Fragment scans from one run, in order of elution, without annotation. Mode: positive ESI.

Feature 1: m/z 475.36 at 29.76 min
109.1005 ... 19, 123.1162 ... 13, 151.1479 ... 12, 195.1373 ... 170, 196.1408 ... 113, 306.0963 ... 17, 321.1103 ... 11, 325.3094 ... 78, 326.3121 ... 41, 361.1543 ... 19, 362.1588 ... 142, 363.1617 ... 213, 417.2137 ... 22, 417.3700 ... 13, 418.2208 ... 316, 419.2240 ... 999, 458.3321 ... 10, 475.3608 ... 68

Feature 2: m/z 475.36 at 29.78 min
325.3083 ... 25, 326.3710 ... 16, 331.2454 ... 11, 332.2506 ... 15, 363.1970 ... 22, 417.4501 ... 34, 418.2551 ... 167, 419.2065 ... 681, 420.0032 ... 21, 457.3186 ... 131, 458.2985 ... 999

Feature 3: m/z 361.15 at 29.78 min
95.0850 ... 12, 109.1007 ... 25, 123.1165 ... 20, 137.1323 ... 11, 149.0592 ... 9, 151.0778 ... 11, 191.1061 ... 24, 192.1099 ... 19, 211.0522 ... 10, 251.0457 ... 63, 263.0458 ... 307, 305.0927 ... 860, 307.1083 ... 82, 319.1078 ... 72, 361.1552 ... 999

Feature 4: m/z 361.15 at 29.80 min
109.0949 ... 33, 116.0564 ... 17, 123.1043 ... 34, 137.1580 ... 33, 149.1902 ... 21, 151.1664 ... 45, 191.1356 ... 23, 192.1963 ... 23, 193.1970 ... 25, 233.1339 ... 28, 235.1997 ... 32, 239.1992 ... 23, 249.2996 ... 21, 259.3018 ... 18, 263.1279 ... 94, 277.3083 ... 38, 291.1624 ... 21, 303.3128 ... 29, 305.0827 ... 999, 306.1640 ... 32, 307.1248 ... 137, 315.3346 ... 32, 319.1982 ... 106, 325.3687 ... 26, 326.2990 ... 31, 333.3017 ... 19, 343.2747 ... 229, 344.3070 ... 26

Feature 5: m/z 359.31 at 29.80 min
91.0530 ... 36, 97.1010 ... 41, 109.1008 ... 47, 121.1012 ... 25, 135.0800 ... 71, 137.1325 ... 26, 149.0592 ... 103, 149.0943 ... 27, 149.1317 ... 38, 163.1477 ... 35, 173.0988 ... 26, 177.1634 ... 44, 187.1114 ... 30, 189.1272 ... 41, 191.1061 ... 999, 191.1782 ... 68, 201.1266 ... 64, 205.1223 ... 67, 205.1946 ... 28, 215.1427 ... 38, 219.1375 ... 26, 233.1529 ... 35, 296.3317 ... 27, 341.2832 ... 87, 341.3277 ... 26

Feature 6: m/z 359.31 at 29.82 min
97.0996 ... 20, 121.1539 ... 20, 123.0296 ... 22, 135.1540 ... 56, 149.1763 ... 112, 163.0753 ... 41, 165.1879 ... 35, 175.1455 ... 27, 187.2101 ... 20, 189.2040 ... 46, 191.1552 ... 593, 201.2289 ... 48, 203.1349 ... 21, 205.2328 ... 37, 215.1920 ... 59, 219.2556 ... 36, 229.2343 ... 30, 233.2791 ... 66, 247.2787 ... 30, 275.1797 ... 61, 289.3590 ... 36, 303.1904 ... 127, 313.3613 ... 28, 315.2377 ... 32, 317.3625 ... 26, 323.3615 ... 23, 341.2943 ... 999, 342.3324 ... 109

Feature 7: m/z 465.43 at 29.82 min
95.0850 ... 405, 97.1007 ... 314, 107.0852 ... 100, 109.1008 ... 869, 111.0799 ... 223, 111.1164 ... 319, 121.1007 ... 181, 123.1165 ... 669, 125.1322 ... 153, 127.1115 ... 91, 135.1165 ... 147, 137.0956 ... 192, 137.1322 ... 316, 139.1113 ... 191, 140.1430 ... 296, 149.1321 ... 194, 151.1477 ... 539, 163.1477 ... 246, 165.1630 ... 153, 177.1634 ... 147, 181.1585 ... 66, 191.1790 ... 224, 193.1948 ... 88, 205.1946 ... 114, 363.2047 ... 118, 429.4071 ... 172, 433.2826 ... 67, 447.4186 ... 999

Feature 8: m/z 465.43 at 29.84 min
109.1132 ... 19, 111.1443 ... 11, 123.1032 ... 20, 125.1527 ... 12, 137.1103 ... 13, 139.1379 ... 11, 151.1011 ... 41, 165.0647 ... 14, 179.1664 ... 15, 193.1523 ... 32, 221.2693 ... 14, 305.2773 ... 12, 309.2560 ... 11, 363.3282 ... 17, 377.2013 ... 16, 391.3407 ... 14, 401.4926 ... 10, 405.3972 ... 28, 409.3476 ... 19, 429.4016 ... 141, 433.4682 ... 19, 447.3928 ... 999, 448.3807 ... 36

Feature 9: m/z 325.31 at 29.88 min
95.0850 ... 484, 97.1007 ... 649, 109.1009 ... 643, 111.1163 ... 533, 121.1006 ... 269, 123.1164 ... 565, 125.0960 ... 197, 125.1319 ... 261, 129.0898 ... 122, 135.0801 ... 380, 135.1167 ... 187, 137.1319 ... 304, 139.1116 ... 178, 149.1316 ... 248, 151.1474 ... 226, 153.1269 ... 173, 163.1476 ... 299, 165.1626 ... 285, 167.1427 ... 182, 177.1624 ... 176, 181.1590 ... 127, 191.1800 ... 184, 205.1951 ... 152, 223.2051 ... 197, 237.2213 ... 116, 267.2665 ... 126, 289.2884 ... 365, 307.2983 ... 999

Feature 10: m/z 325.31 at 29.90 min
109.1373 ... 31, 111.1139 ... 47, 123.0726 ... 45, 125.0912 ... 26, 135.1136 ... 26, 137.1038 ... 35, 151.1719 ... 37, 153.1451 ... 27, 157.1265 ... 42, 165.1466 ... 52, 171.1107 ... 48, 181.1683 ... 43, 185.1168 ... 85, 199.2068 ... 67, 205.2176 ... 32, 209.2184 ... 27, 213.1665 ... 125, 227.1368 ... 101, 241.1466 ... 116, 251.2969 ... 30, 255.2061 ... 123, 267.2500 ... 39, 269.2167 ... 134, 280.1840 ... 45, 289.2308 ... 198, 293.2657 ... 29, 307.2755 ... 999, 308.2416 ... 43

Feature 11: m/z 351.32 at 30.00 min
81.0354 ... 40, 85.1111 ... 43, 95.0884 ... 60, 97.1295 ... 58, 109.0784 ... 116, 123.1092 ... 160, 125.1575 ... 44, 137.0546 ... 95, 151.1417 ... 104, 155.2001 ... 84, 165.1436 ... 119, 179.2041 ... 70, 183.1231 ... 70, 189.2304 ... 73, 191.2231 ... 44, 193.1514 ... 66, 211.1893 ... 58, 225.1967 ... 58, 235.2558 ... 42, 239.2758 ... 56, 249.2743 ... 65, 253.2332 ... 41, 267.1672 ... 62, 293.2720 ... 136, 295.2528 ... 124, 305.3753 ... 54, 315.3169 ... 261, 333.3242 ... 999

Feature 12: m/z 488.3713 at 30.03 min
109.1007 ... 61, 121.1010 ... 53, 135.0801 ... 164, 135.1164 ... 52, 139.0748 ... 70, 149.0955 ... 164, 149.1321 ... 91, 153.0906 ... 51, 163.0750 ... 74, 163.1112 ... 59, 163.1476 ... 126, 165.1632 ... 93, 167.0696 ... 52, 177.0903 ... 114, 177.1631 ... 49, 181.0853 ... 94, 187.1476 ... 86, 191.1425 ... 179, 195.1006 ... 50, 195.1372 ... 142, 205.1582 ... 533, 209.1530 ... 210, 215.1424 ... 128, 219.0644 ... 48, 233.1528 ... 999, 251.1634 ... 936, 345.2050 ... 158, 453.3346 ... 69

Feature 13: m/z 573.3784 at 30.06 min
202.0958 ... 45, 203.1190 ... 38, 286.3058 ... 207, 309.2939 ... 27, 337.2173 ... 23, 339.1526 ... 25, 367.3339 ... 22, 399.3642 ... 20, 401.4776 ... 20, 419.3492 ... 22, 460.3567 ... 38, 461.4288 ... 145, 475.3557 ... 26, 485.5395 ... 26, 487.3652 ... 19, 496.3307 ... 21, 497.4182 ... 28, 513.5204 ... 38, 515.4579 ... 108, 517.4344 ... 82, 529.2753 ... 19, 531.4128 ... 21, 537.5462 ... 28, 554.7076 ... 143, 555.4749 ... 999, 556.4503 ... 145, 558.6638 ... 18, 564.2441 ... 70

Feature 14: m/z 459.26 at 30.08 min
95.0850 ... 20, 109.1006 ... 23, 121.1005 ... 17, 123.1161 ... 24, 135.0798 ... 13, 137.1319 ... 15, 149.0596 ... 23, 197.0356 ... 79, 215.0475 ... 14, 253.0970 ... 12, 291.0771 ... 375, 329.1273 ... 12, 345.1630 ... 12, 346.1638 ... 61, 347.1394 ... 999, 385.1887 ... 19, 401.2235 ... 11, 402.2262 ... 202, 403.1976 ... 794, 403.2374 ... 386, 441.2524 ... 18, 459.2628 ... 93

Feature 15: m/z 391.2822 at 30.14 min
85.0674 ... 26, 99.1361 ... 11, 109.1167 ... 10, 113.1218 ... 324, 149.0083 ... 999, 167.0549 ... 200, 233.1040 ... 57, 247.2675 ... 11, 251.2643 ... 14, 260.2624 ... 27, 261.1396 ... 163, 279.1251 ... 907, 289.1566 ... 53, 293.2965 ... 17, 307.3620 ... 24, 335.3249 ... 23, 373.4187 ... 86, 374.4501 ... 12

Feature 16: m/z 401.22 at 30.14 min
109.1008 ... 7, 123.1164 ... 5, 135.1171 ... 5, 175.1118 ... 10, 311.2935 ... 70, 312.2979 ... 15, 345.1603 ... 146, 365.3189 ... 23, 383.3301 ... 58, 401.2226 ... 999

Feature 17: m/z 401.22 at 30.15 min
149.1343 ... 34, 163.2093 ... 30, 175.2076 ... 45, 177.1910 ... 31, 189.1722 ... 38, 191.1840 ... 31, 205.2265 ... 32, 217.2527 ... 34, 219.2781 ... 29, 229.2487 ... 41, 243.3023 ... 31, 247.2064 ... 33, 253.2147 ... 45, 257.2741 ... 32, 271.2641 ... 29, 275.2349 ... 44, 289.2552 ... 32, 311.3150 ... 336, 313.3572 ... 29, 339.3933 ... 32, 341.3869 ... 45, 345.1791 ... 999, 346.1875 ... 50, 355.3586 ... 73, 365.3738 ... 374, 382.4012 ... 65, 383.3429 ... 862, 384.2905 ... 32

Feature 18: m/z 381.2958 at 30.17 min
109.1022 ... 94, 111.1023 ... 62, 123.1375 ... 175, 125.1615 ... 39, 151.1020 ... 142, 153.1052 ... 40, 191.1963 ... 70, 195.2400 ... 49, 197.1839 ... 42, 205.2196 ... 47, 209.1995 ... 42, 223.2102 ... 37, 237.1975 ... 80, 247.2439 ... 38, 251.2968 ... 66, 261.2807 ... 38, 279.3015 ... 91, 293.3122 ... 64, 307.3306 ... 42, 324.3868 ... 59, 325.3332 ... 279, 335.3531 ... 193, 336.4138 ... 43, 345.3691 ... 292, 349.3249 ... 58, 362.7158 ... 49, 363.3650 ... 999, 364.3950 ... 37

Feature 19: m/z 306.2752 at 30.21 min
95.1201 ... 61, 122.9816 ... 101, 138.0900 ... 73, 149.1063 ... 54, 151.0923 ... 60, 166.1696 ... 124, 175.1367 ... 102, 179.0242 ... 216, 180.0580 ... 80, 191.0922 ... 50, 194.2330 ... 77, 196.1161 ... 50, 206.1830 ... 53, 222.1527 ... 63, 228.1200 ... 88, 231.7751 ... 70, 235.1796 ... 54, 243.1090 ... 52, 246.2196 ... 50, 248.0438 ... 50, 249.2999 ... 50, 250.1061 ... 153, 251.1049 ... 241, 263.0379 ... 71, 264.3136 ... 144, 270.2169 ... 55, 288.3506 ... 999, 289.1506 ... 250

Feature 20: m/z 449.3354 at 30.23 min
109.0619 ... 23, 123.1431 ... 66, 137.1464 ... 26, 151.0562 ... 43, 165.1495 ... 42, 263.2772 ... 22, 277.2626 ... 28, 279.2176 ... 24, 291.3199 ... 38, 305.3585 ... 21, 307.3155 ... 23, 309.2411 ... 30, 321.3365 ... 29, 323.3242 ... 25, 335.4066 ... 21, 373.4345 ... 32, 375.3174 ... 38, 376.3343 ... 21, 389.3318 ... 92, 391.3835 ... 145, 393.2362 ... 101, 403.4162 ... 49, 413.4252 ... 117, 419.4134 ... 21, 421.4246 ... 36, 430.4062 ... 28, 431.4111 ... 999, 432.3011 ... 49

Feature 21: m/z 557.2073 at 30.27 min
123.1520 ... 12, 165.0971 ... 18, 183.1498 ... 99, 329.2238 ... 11, 339.9548 ... 112, 365.3664 ... 13, 425.3019 ... 10, 427.2010 ... 26, 443.3191 ... 10, 483.3375 ... 13, 493.5747 ... 11, 497.3383 ... 16, 500.3643 ... 34, 501.3798 ... 100, 510.6663 ... 10, 515.3135 ... 21, 521.4852 ... 23, 522.3859 ... 10, 538.3011 ... 60, 539.9771 ... 999, 548.9474 ... 52

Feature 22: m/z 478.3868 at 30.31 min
102.1337 ... 29, 237.2439 ... 35, 272.3405 ... 67, 297.3630 ... 29, 335.3235 ... 38, 352.2850 ... 31, 385.7628 ... 28, 391.4083 ... 68, 405.3799 ... 47, 408.3667 ... 36, 416.5027 ... 32, 418.3756 ... 53, 419.4193 ... 41, 420.4402 ... 35, 421.7355 ... 46, 422.4569 ... 83, 423.2528 ... 60, 431.3941 ... 32, 432.5028 ... 31, 433.4537 ... 47, 434.4602 ... 28, 441.8190 ... 31, 442.4854 ... 64, 443.4237 ... 93, 459.6537 ... 114, 460.5383 ... 797, 461.4231 ... 999, 462.4674 ... 45

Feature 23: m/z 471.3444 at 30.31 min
95.0851 ... 255, 107.0852 ... 166, 109.1008 ... 540, 121.1007 ... 185, 123.1165 ... 417, 135.0803 ... 232, 135.1164 ... 172, 139.0752 ... 225, 149.0958 ... 206, 149.1324 ... 138, 151.1477 ... 240, 153.0906 ... 241, 163.1478 ... 595, 165.1635 ... 767, 177.0909 ... 138, 179.1427 ... 135, 181.1582 ... 165, 187.1479 ... 232, 191.1426 ... 339, 205.1584 ... 679, 207.1376 ... 203, 209.1531 ... 999, 215.1427 ... 151, 233.1532 ... 855, 247.1690 ... 203, 251.1637 ... 537, 345.2051 ... 253, 415.2390 ... 145

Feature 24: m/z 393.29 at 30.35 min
95.1028 ... 46, 109.0731 ... 126, 113.0959 ... 255, 114.1331 ... 172, 123.0905 ... 100, 137.1823 ... 55, 149.0167 ... 563, 149.9893 ... 487, 151.0297 ... 401, 165.1814 ... 46, 167.0157 ... 93, 168.0374 ... 81, 169.0272 ... 94, 191.1326 ... 63, 193.2098 ... 58, 233.2423 ... 58, 249.2883 ... 46, 262.2883 ... 87, 263.1345 ... 107, 279.0870 ... 134, 280.1304 ... 452, 281.1541 ... 747, 335.3010 ... 247, 337.3360 ... 72, 357.3459 ... 123, 374.6898 ... 60, 375.3577 ... 999, 376.2702 ... 716

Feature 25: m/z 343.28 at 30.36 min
165.1735 ... 94, 196.1061 ... 111, 264.1510 ... 92, 283.3190 ... 132, 287.2020 ... 143, 301.3290 ... 632, 315.3449 ... 397, 325.3286 ... 999

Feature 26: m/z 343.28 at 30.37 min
119.0488 ... 167, 135.0685 ... 70, 150.9827 ... 32, 187.1138 ... 27, 191.2057 ... 23, 199.0892 ... 31, 203.1975 ... 42, 206.1841 ... 31, 211.0642 ... 34, 215.2530 ... 34, 217.2385 ... 80, 219.2200 ... 21, 231.2509 ... 174, 231.8679 ... 26, 240.2688 ... 70, 243.2661 ... 84, 259.2624 ... 82, 267.3236 ... 24, 269.2064 ... 98, 273.0667 ... 36, 285.2182 ... 69, 287.3071 ... 400, 299.3631 ... 29, 300.3417 ... 25, 307.2585 ... 27, 315.3706 ... 306, 325.2937 ... 999, 343.2831 ... 808

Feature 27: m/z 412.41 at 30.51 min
123.1110 ... 18, 140.1450 ... 20, 171.0859 ... 42, 189.1339 ... 29, 245.2448 ... 22, 254.1858 ... 26, 261.1500 ... 21, 267.2782 ... 28, 268.2262 ... 13, 295.1936 ... 15, 298.3064 ... 27, 301.1363 ... 999, 310.2661 ... 14, 312.2984 ... 27, 343.3266 ... 21, 354.3625 ... 14, 355.3239 ... 55, 356.2808 ... 181, 357.3084 ... 103, 367.4356 ... 23, 370.4239 ... 22, 376.3965 ... 24, 377.3358 ... 40, 380.4159 ... 14, 384.4280 ... 21, 385.4731 ... 27, 394.4227 ... 431, 395.3673 ... 630

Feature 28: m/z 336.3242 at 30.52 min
95.0850 ... 87, 97.1006 ... 120, 109.1008 ... 89, 111.1164 ... 91, 114.0909 ... 30, 121.1009 ... 50, 123.1165 ... 67, 128.1067 ... 36, 133.1006 ... 30, 135.1166 ... 64, 137.1320 ... 35, 142.1221 ... 30, 147.1167 ... 40, 149.1321 ... 52, 151.1476 ... 33, 152.1429 ... 30, 156.1378 ... 27, 161.1322 ... 44, 163.1475 ... 37, 164.1430 ... 28, 170.1536 ... 27, 175.1477 ... 44, 178.1586 ... 26, 212.2005 ... 27, 301.2881 ... 235, 318.3147 ... 36, 319.2986 ... 419, 336.3253 ... 999

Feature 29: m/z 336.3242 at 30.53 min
95.1116 ... 20, 109.1390 ... 19, 128.1680 ... 17, 163.1973 ... 15, 170.1964 ... 26, 177.1911 ... 13, 191.2141 ... 12, 192.2164 ... 14, 194.1725 ... 11, 198.2096 ... 39, 203.2541 ... 12, 205.2595 ... 21, 207.2477 ... 16, 212.2472 ... 36, 221.2752 ... 20, 224.2599 ... 22, 226.2303 ... 51, 234.2032 ... 13, 235.2846 ... 16, 240.2618 ... 57, 252.2465 ... 42, 254.3098 ... 34, 266.3147 ... 37, 280.2774 ... 40, 301.2704 ... 390, 318.3690 ... 113, 319.3225 ... 999, 320.0795 ... 13

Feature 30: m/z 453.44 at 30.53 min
95.0849 ... 247, 109.1008 ... 186, 111.1173 ... 71, 123.1165 ... 182, 125.0959 ... 55, 135.0798 ... 147, 135.1173 ... 65, 138.1285 ... 58, 139.1129 ... 57, 140.1060 ... 64, 146.0673 ... 53, 149.0598 ... 121, 149.0954 ... 118, 149.1319 ... 63, 151.1469 ... 60, 166.1222 ... 112, 189.1252 ... 60, 191.1052 ... 140, 191.1427 ... 169, 205.1582 ... 188, 210.1852 ... 95, 233.1526 ... 137, 270.3148 ... 79, 308.3268 ... 57, 322.3117 ... 70, 392.4253 ... 99, 435.4298 ... 999, 436.4122 ... 441

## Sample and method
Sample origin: Homo sapiens
Acquired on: LTQ Orbitrap Velos
This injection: extract: MPLEx chloroform phase (lipids); time: 12 h; method: lipidomics, positive mode, HSS T3 column, LTQ Orbitrap Velos; material: primary human microvascular endothelial cells; treatment: mock infection
Study: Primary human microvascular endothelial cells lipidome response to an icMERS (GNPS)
